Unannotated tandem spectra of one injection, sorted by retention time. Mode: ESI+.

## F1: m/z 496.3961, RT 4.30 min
strong (>30%): 496.398
medium (5-30%): 227.126 255.121
weak (<5%): 57.072 73.029 121.067 133.084 165.089 183.100 414.276

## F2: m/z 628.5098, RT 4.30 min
strong (>30%): 628.511
medium (5-30%): 359.202 485.347 499.381 611.484
weak (<5%): 133.084 165.087 291.232 471.328 611.445

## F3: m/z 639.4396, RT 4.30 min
strong (>30%): 639.438
weak (<5%): 57.069 57.077 121.067

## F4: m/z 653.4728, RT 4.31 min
strong (>30%): 653.466
medium (5-30%): 636.455 644.958
weak (<5%): 133.087 353.200 413.265 413.274 580.389 588.884 644.988

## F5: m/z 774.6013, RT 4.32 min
strong (>30%): 756.552
medium (5-30%): 184.073 757.579
weak (<5%): 603.418 645.456

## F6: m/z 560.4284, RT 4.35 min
strong (>30%): 319.154 431.272 543.404 560.434
medium (5-30%): 277.217
weak (<5%): 185.054 213.102

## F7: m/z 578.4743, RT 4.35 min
strong (>30%): 561.390 578.471
medium (5-30%): 100.113 277.211 278.232 279.225 323.251 361.201 449.251
weak (<5%): 89.061

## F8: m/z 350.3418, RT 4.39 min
strong (>30%): 350.338
medium (5-30%): 255.003
weak (<5%): 57.073 84.086 86.095 98.987 154.120 207.079 267.151 290.012

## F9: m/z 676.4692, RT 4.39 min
strong (>30%): 676.476
medium (5-30%): 321.210 616.172
weak (<5%): 121.064 133.090 259.204 263.196 271.158 339.346 449.203

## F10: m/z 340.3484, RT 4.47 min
strong (>30%): 340.349
medium (5-30%): 69.072 100.110 136.122 211.097 305.304 323.320
weak (<5%): 73.027 83.088 87.043

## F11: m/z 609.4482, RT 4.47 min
strong (>30%): 600.937 609.447
medium (5-30%): 133.082 175.091 265.117 536.362 544.868 592.420 601.430
weak (<5%): 89.059

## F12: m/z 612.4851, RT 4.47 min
strong (>30%): 612.479
medium (5-30%): 371.200 487.060 595.310
weak (<5%): 101.054 101.059 149.105 233.189 483.322 539.243

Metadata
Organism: Rattus norvegicus
Material: isolated skeletal muscle mitochondria (gastrocnemius)
Strain: high capacity runner (HCR)
Treatment: rest (no exercise)
Method: positive mode
Data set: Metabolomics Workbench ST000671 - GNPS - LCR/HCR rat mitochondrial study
